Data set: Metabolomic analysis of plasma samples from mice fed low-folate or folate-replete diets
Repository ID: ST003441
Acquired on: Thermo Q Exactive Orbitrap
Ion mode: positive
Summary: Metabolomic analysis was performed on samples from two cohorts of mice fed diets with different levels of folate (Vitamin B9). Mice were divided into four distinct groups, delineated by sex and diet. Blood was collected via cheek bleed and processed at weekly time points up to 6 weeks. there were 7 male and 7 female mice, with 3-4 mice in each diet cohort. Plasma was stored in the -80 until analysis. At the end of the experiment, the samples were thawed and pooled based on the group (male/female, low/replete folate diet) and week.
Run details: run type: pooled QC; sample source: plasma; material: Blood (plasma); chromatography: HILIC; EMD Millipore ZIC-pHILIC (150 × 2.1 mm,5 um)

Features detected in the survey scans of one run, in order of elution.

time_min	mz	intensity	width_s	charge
2.10	206.073	1.3e5	12	-
2.10	208.108	1.2e5	27	-
2.10	533.326	1.2e5	7	-
2.10	181.122	9.5e4	20	-
2.10	177.055	8.6e4	51	-
2.10	138.055	5.9e4	8	-
2.12	312.218	2.3e5	5	-
2.12	211.144	2.3e5	8	-
2.12	107.070	1.9e5	12	-
2.12	237.106	1.2e5	10	-
2.12	141.091	1.1e5	23	-
2.12	181.097	1.1e5	16	-
2.12	192.131	1.1e5	63	-
2.12	243.149	9.3e4	18	-
2.12	225.081	8.9e4	10	-
2.12	480.278	8.4e4	6	-
2.14	180.102	1.2e5	25	-
2.14	95.085	1.1e5	16	-
2.14	167.034	1.1e5	49	-
2.14	138.066	1.1e5	315	-
2.14	516.300	1.0e5	7	-
2.14	244.133	9.7e4	16	-
2.14	185.117	9.6e4	16	-
2.14	169.086	9.6e4	47	-
2.14	87.044	9.2e4	75	-
2.14	262.144	7.5e4	6	-
2.16	314.232	1.5e5	6	-
2.16	251.085	1.4e5	11	-
2.16	214.144	1.3e5	6	-
2.16	173.117	1.2e5	253	-
2.16	198.113	1.2e5	20	-
2.16	593.332	1.1e5	7	-
2.16	169.122	1.1e5	20	-
2.16	111.117	1.0e5	12	-
2.16	280.162	9.2e4	24	-
2.16	336.181	7.4e4	8	-
2.16	209.129	6.4e4	11	-
2.18	102.091	2.9e5	6	-
2.18	174.113	2.5e5	7	-
2.18	184.170	2.3e5	7	-
2.18	84.044	2.1e5	8	-
2.18	265.164	1.9e5	5	-
2.18	248.128	1.9e5	6	-
2.18	242.139	1.7e5	6	-
2.18	197.129	1.7e5	8	-
2.18	142.123	1.7e5	20	-
2.18	125.096	1.5e5	18	-
2.18	153.127	1.5e5	17	-
2.18	135.117	1.4e5	10	-
2.18	380.256	1.3e5	11	-
2.18	229.101	1.3e5	5	-
2.18	223.052	1.3e5	14	-
2.18	193.122	1.2e5	7	-
2.18	209.117	1.2e5	10	-
2.18	137.096	1.1e5	33	-
2.18	183.102	1.0e5	39	-
2.18	106.086	9.8e4	18	-
2.18	240.159	9.0e4	5	-
2.20	416.128	2.5e5	6	-
2.20	172.097	2.2e5	29	-
2.20	170.154	2.1e5	5	-
2.20	158.081	2.0e5	63	-
2.20	177.112	1.8e5	13	-
2.20	310.201	1.7e5	5	-
2.20	274.183	1.5e5	6	-
2.20	380.173	1.5e5	13	-
2.20	212.128	1.5e5	12	-
2.20	341.243	1.3e5	10	-
2.20	133.101	1.2e5	32	-
2.20	186.113	1.2e5	10	-
2.20	196.133	1.1e5	7	-
2.20	286.201	1.1e5	5	-
2.20	168.066	1.0e5	10	-
2.20	143.107	1.0e5	13	-
2.20	338.161	9.9e4	8	-
2.20	98.984	7.5e4	19	-
2.22	412.209	2.2e5	11	-
2.22	208.097	1.7e5	21	-
2.22	394.189	1.4e5	20	-
2.22	228.123	1.0e5	22	-
2.22	160.133	8.2e4	12	-
2.22	155.118	7.4e4	6	-
2.22	71.085	6.6e4	13	-
2.24	120.081	2.9e5	14	-
2.24	212.012	1.9e5	25	-
2.24	279.134	1.4e5	13	-
2.24	195.113	1.2e5	14	-
2.24	112.076	7.3e4	71	-
2.24	254.140	5.6e4	10	-
2.26	212.081	1.9e5	16	-
2.26	190.098	1.5e5	19	-
2.26	176.128	8.2e4	13	-
2.26	140.071	7.4e4	23	-
2.26	159.113	6.6e4	23	-
2.26	396.168	6.4e4	23	-
2.26	215.103	6.1e4	41	-
2.26	422.184	6.0e4	12	-
2.26	148.087	5.5e4	45	-
2.28	166.086	1.7e5	19	-
2.28	216.123	7.7e4	10	-
